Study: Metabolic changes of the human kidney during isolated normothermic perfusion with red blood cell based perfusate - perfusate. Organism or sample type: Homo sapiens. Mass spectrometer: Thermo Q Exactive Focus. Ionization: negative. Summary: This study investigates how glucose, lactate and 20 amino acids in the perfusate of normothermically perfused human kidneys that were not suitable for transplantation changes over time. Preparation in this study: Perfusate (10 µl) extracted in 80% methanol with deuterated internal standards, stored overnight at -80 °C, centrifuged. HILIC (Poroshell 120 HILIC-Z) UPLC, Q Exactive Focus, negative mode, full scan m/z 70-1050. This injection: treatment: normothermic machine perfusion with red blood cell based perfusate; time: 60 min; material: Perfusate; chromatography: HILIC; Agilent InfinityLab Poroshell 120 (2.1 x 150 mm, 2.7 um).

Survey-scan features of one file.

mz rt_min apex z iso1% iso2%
232.059 2.02 4.7e4 - - -
88.004 2.02 4.2e4 - - -
179.902 2.02 4.1e4 - - -
357.937 2.02 3.5e4 - - -
243.992 2.02 3.0e5 - - -
185.154 2.02 1.5e5 - - -
145.050 2.02 9.7e4 - - -
154.881 2.02 5.7e4 - - -
215.032 2.02 5.5e4 - - -
167.034 2.02 5.3e4 - - -
384.007 2.02 4.9e4 - - -
439.969 2.02 4.7e4 - - -
380.013 2.03 2.5e5 - - -
297.243 2.03 2.0e5 1 19 -
382.010 2.03 1.8e5 - - -
152.883 2.03 1.5e5 - - -
452.192 2.03 1.4e5 - - -
152.035 2.03 1.1e5 - - -
248.080 2.03 1.0e5 - - -
411.119 2.03 8.7e4 - - -
178.054 2.03 6.4e4 - - -
437.972 2.03 5.7e4 - - -
427.114 2.03 5.0e4 - - -
369.300 2.03 4.8e4 - - -
256.994 2.03 4.3e4 - - -
157.976 2.03 3.8e4 - - -
254.997 2.03 3.6e4 - - -
174.887 2.03 1.4e5 - - -
411.194 2.03 1.4e5 1 27 35
241.012 2.03 1.0e5 - - -
108.902 2.03 8.6e4 - - -
269.212 2.03 8.1e4 - - -
299.258 2.03 7.1e4 - - -
183.139 2.03 6.4e4 - - -
155.108 2.03 6.4e4 - - -
196.910 2.03 5.3e4 - - -
163.896 2.04 9.7e4 - - -
165.894 2.04 9.5e4 - - -
435.238 2.04 8.4e4 - - -
235.120 2.04 5.5e4 - - -
217.144 2.04 5.1e4 - - -
140.919 2.04 4.5e4 - - -
161.071 2.04 4.2e4 - - -
233.918 2.04 4.1e4 - - -
319.152 2.04 3.8e4 - - -
180.842 2.05 1.1e5 - - -
142.917 2.05 3.8e4 - - -
149.108 2.05 2.6e5 - - -
143.063 2.05 1.3e5 - - -
248.973 2.06 1.9e5 - - -
173.020 2.06 1.6e5 - - -
271.227 2.06 1.3e5 1 28 -
178.844 2.06 1.0e5 - - -
352.057 2.06 8.6e4 - - -
153.092 2.06 3.7e4 - - -
164.091 2.06 5.5e4 - - -
169.063 2.06 5.5e4 - - -
249.113 2.06 5.4e4 - - -
192.078 2.06 3.8e4 - - -
176.817 2.06 3.5e4 - - -
193.108 2.07 2.1e5 - - -
169.123 2.07 1.9e5 1 14 -
153.868 2.07 1.1e5 - - -
155.865 2.07 7.4e4 - - -
127.001 2.07 6.1e4 - - -
213.149 2.07 5.5e4 - - -
172.105 2.07 5.0e4 - - -
331.149 2.07 4.4e4 - - -
293.175 2.08 3.0e5 1 18 -
169.834 2.08 1.0e5 - - -
329.152 2.08 9.2e4 - - -
287.222 2.08 7.4e4 - - -
189.113 2.08 6.0e4 - - -
201.066 2.08 5.9e4 - - -
449.081 2.08 5.6e4 - - -
199.133 2.08 5.5e4 - - -
232.950 2.08 4.4e4 - - -
333.131 2.08 4.0e4 - - -
440.228 2.08 3.6e4 - - -
433.086 2.09 1.5e5 1 24 102
150.075 2.09 4.2e4 - - -
416.183 2.09 3.5e4 - - -
225.110 2.09 2.3e5 1 11 -
243.196 2.09 7.0e4 - - -
159.155 2.09 6.2e4 - - -
167.108 2.09 5.8e4 - - -
261.821 2.09 5.0e4 - - -
263.818 2.09 4.3e4 - - -
259.820 2.09 3.9e4 - - -
164.035 2.10 5.9e4 - - -
178.815 2.10 5.2e4 - - -
451.079 2.10 4.9e4 - - -
294.080 2.10 3.8e4 - - -
138.890 2.10 1.0e5 - - -
138.875 2.10 7.8e4 - - -
257.820 2.10 4.1e4 - - -
258.821 2.10 3.4e4 - - -
255.822 2.10 3.4e4 - - -
163.008 2.11 4.1e4 - - -
165.092 2.11 3.7e4 - - -
230.801 2.12 1.1e5 - - -
595.493 2.12 1.1e5 1 39 -
234.802 2.12 9.2e4 - - -
403.176 2.12 7.4e4 - - -
244.137 2.12 6.0e4 - - -
171.831 2.12 5.9e4 - - -
140.872 2.12 4.7e4 - - -
208.845 2.12 4.7e4 - - -
125.900 2.12 4.2e4 - - -
127.076 2.12 3.8e4 - - -
285.087 2.12 3.6e4 - - -
354.138 2.12 3.6e4 - - -
221.082 2.13 2.4e5 1 12 -
136.877 2.13 6.8e4 - - -
233.799 2.13 6.0e4 - - -
210.842 2.13 5.6e4 - - -
183.102 2.13 3.6e4 - - -
101.061 2.14 3.0e5 - - -
167.837 2.14 8.3e4 - - -
593.478 2.14 5.9e4 - - -
259.028 2.14 6.2e4 - - -
159.050 2.14 5.5e4 - - -
539.431 2.14 4.2e4 - - -
238.801 2.14 4.1e4 - - -
236.799 2.15 8.7e4 - - -
231.802 2.15 8.2e4 - - -
232.801 2.15 6.1e4 - - -
215.165 2.15 4.2e4 - - -
228.963 2.15 3.5e4 - - -
228.803 2.16 7.3e4 - - -
195.905 2.16 2.7e5 - - -
192.911 2.16 9.7e4 - - -
83.033 2.16 6.7e4 - - -
268.801 2.16 5.3e4 - - -
235.800 2.16 4.8e4 - - -
185.118 2.17 2.2e5 - - -
196.903 2.17 6.9e4 - - -
236.804 2.19 3.4e4 - - -
201.113 2.20 1.1e5 - - -
234.797 2.20 4.7e4 - - -
116.080 2.20 6.8e4 - - -
181.013 2.20 3.7e4 - - -
162.933 2.20 3.5e4 - - -
145.036 2.20 3.4e4 - - -
136.863 2.22 1.5e5 - - -
316.889 2.22 1.1e5 - - -
159.048 2.22 6.2e4 - - -
453.085 2.22 3.7e4 - - -
239.092 2.23 9.0e4 - - -
427.189 2.23 1.6e5 - - -
451.233 2.23 6.1e4 - - -
163.076 2.23 4.2e4 - - -
429.185 2.24 4.8e4 - - -
204.942 2.24 3.6e4 - - -
158.090 2.27 5.2e4 - - -
223.110 2.27 3.9e4 - - -
248.080 2.27 3.5e4 - - -
177.860 2.28 1.7e5 - - -
232.801 2.28 4.3e4 - - -
428.192 2.28 4.0e4 - - -
168.999 2.29 1.3e5 - - -
159.155 2.29 5.6e4 - - -
204.976 2.30 6.1e4 - - -
229.020 2.32 5.3e4 - - -
215.042 2.41 4.4e4 - - -
251.019 2.41 3.8e4 - - -
159.047 2.44 4.9e4 - - -
277.086 2.44 3.4e4 - - -
140.010 2.47 7.2e4 - - -
189.000 2.49 6.3e4 - - -
159.157 2.50 4.7e4 - - -
136.898 2.53 5.1e4 - - -
149.060 2.54 3.4e4 - - -
343.025 2.54 3.7e4 - - -
177.127 2.60 2.1e5 - - -
159.155 2.60 5.8e4 - - -
196.082 2.61 6.8e4 - - -
278.152 2.62 4.8e4 - - -
242.176 2.63 1.7e5 1 16 -
159.048 2.63 6.1e4 - - -
113.061 2.63 1.1e5 - - -
232.801 2.66 3.9e4 - - -
159.156 2.69 5.9e4 - - -
159.157 2.72 4.5e4 - - -
197.076 2.72 2.7e5 - - -
159.049 2.73 5.8e4 - - -
184.858 2.74 4.1e4 - - -
159.050 2.80 3.5e4 - - -
159.157 2.80 3.4e4 - - -
180.859 2.83 2.6e5 - - -
216.961 2.83 4.2e4 - - -
158.021 2.83 4.1e4 - - -
267.073 2.88 1.6e5 - - -
201.026 2.88 1.0e5 - - -
239.054 2.88 3.7e4 - - -
151.061 2.89 1.2e5 - - -
176.859 2.92 1.2e5 - - -
181.857 2.94 4.2e4 - - -
166.018 2.96 3.7e4 - - -
174.059 2.97 7.2e4 - - -
